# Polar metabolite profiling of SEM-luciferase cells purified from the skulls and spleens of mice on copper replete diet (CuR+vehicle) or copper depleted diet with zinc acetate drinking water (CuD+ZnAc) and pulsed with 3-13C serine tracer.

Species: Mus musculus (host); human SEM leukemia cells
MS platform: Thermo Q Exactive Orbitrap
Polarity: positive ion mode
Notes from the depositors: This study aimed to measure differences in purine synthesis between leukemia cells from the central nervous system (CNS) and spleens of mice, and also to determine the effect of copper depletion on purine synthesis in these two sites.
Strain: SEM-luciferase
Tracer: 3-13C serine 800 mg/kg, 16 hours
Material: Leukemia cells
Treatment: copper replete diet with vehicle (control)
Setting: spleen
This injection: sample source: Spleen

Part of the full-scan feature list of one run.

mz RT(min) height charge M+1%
178.070 7.42 3.0e5 - -
373.189 7.42 2.8e5 - -
210.059 7.43 9.0e5 - -
146.044 7.43 6.7e5 - -
289.045 7.43 4.3e5 - -
261.053 7.43 4.0e5 - -
201.086 7.43 3.7e5 - -
168.065 7.43 3.1e5 - -
713.996 7.43 2.2e5 - -
227.052 7.43 1.9e5 - -
248.107 7.45 1.3e6 - -
345.029 7.45 1.1e6 - -
402.111 7.45 8.6e5 - -
81.033 7.45 5.4e5 - -
314.072 7.45 4.2e5 - -
293.075 7.45 3.6e5 - -
111.055 7.45 3.2e5 - -
170.117 7.45 3.1e5 - -
114.054 7.47 1.4e6 - -
114.066 7.47 1.2e6 - -
296.120 7.47 1.2e6 - -
395.025 7.47 1.1e6 - -
207.074 7.47 8.1e5 - -
718.024 7.49 7.4e5 - -
551.026 7.49 4.8e5 - -
79.671 7.49 2.9e5 - -
721.021 7.51 1.5e6 - -
84.044 7.51 4.7e5 - -
505.017 7.51 3.9e5 - -
289.031 7.53 6.7e5 - -
200.164 7.53 3.9e5 - -
86.096 7.55 1.3e6 - -
446.133 7.55 9.7e5 - -
122.096 7.57 1.2e6 - -
716.028 7.57 1.2e6 - -
458.096 7.57 9.5e5 - -
115.050 7.57 4.4e5 - -
411.098 7.59 1.6e6 - -
503.020 7.59 1.4e6 - -
552.025 7.61 1.2e6 - -
389.036 7.61 1.0e6 - -
79.450 7.61 5.6e5 - -
495.032 7.62 1.3e6 - -
344.025 7.62 1.1e6 - -
79.229 7.62 8.5e5 - -
363.070 7.62 7.3e5 - -
445.028 7.62 6.8e5 - -
79.227 7.62 6.6e5 - -
79.007 7.62 6.6e5 - -
232.087 7.62 6.0e5 - -
79.449 7.62 4.9e5 - -
522.168 7.64 1.6e6 - -
441.105 7.64 1.1e6 - -
356.054 7.64 9.7e5 - -
79.006 7.64 6.4e5 - -
283.039 7.66 1.6e6 - -
550.028 7.66 9.3e5 - -
772.282 7.68 1.5e6 - -
553.024 7.68 1.2e6 - -
605.027 7.68 1.2e6 - -
166.026 7.68 9.4e5 - -
71.071 7.68 9.0e5 - -
607.024 7.70 1.2e6 - -
343.148 7.70 1.2e6 - -
133.082 7.70 9.0e5 - -
132.117 7.70 8.6e5 - -
240.095 7.74 1.5e6 - -
710.037 7.74 1.3e6 - -
537.160 7.74 1.2e6 - -
361.148 7.74 1.0e6 - -
91.713 7.74 9.0e5 - -
257.653 7.76 1.0e6 - -
213.096 7.78 1.2e6 - -
246.085 7.78 9.1e5 - -
432.118 7.80 1.5e6 - -
141.998 7.80 1.2e6 - -
115.122 7.80 7.3e5 - -
198.123 7.82 1.2e6 - -
84.044 7.82 8.2e5 - -
247.052 7.83 9.9e5 - -
81.044 7.83 6.3e5 - -
283.100 7.85 1.2e6 - -
129.065 7.85 8.9e5 - -
171.112 7.85 7.0e5 - -
457.277 7.85 6.9e5 - -
221.015 7.85 4.4e5 - -
75.099 7.85 2.7e5 - -
667.100 7.87 1.3e6 - -
296.055 7.87 1.1e6 - -
367.047 7.87 6.7e5 - -
145.169 7.87 3.6e5 - -
590.154 7.89 9.9e5 - -
84.044 7.89 8.9e5 - -
787.571 7.89 4.4e5 - -
117.113 7.89 4.1e5 - -
444.353 7.91 1.6e6 - -
226.118 7.91 5.9e5 - -
214.089 7.91 4.0e5 - -
131.081 7.93 8.1e5 - -
118.079 7.93 8.1e5 - -
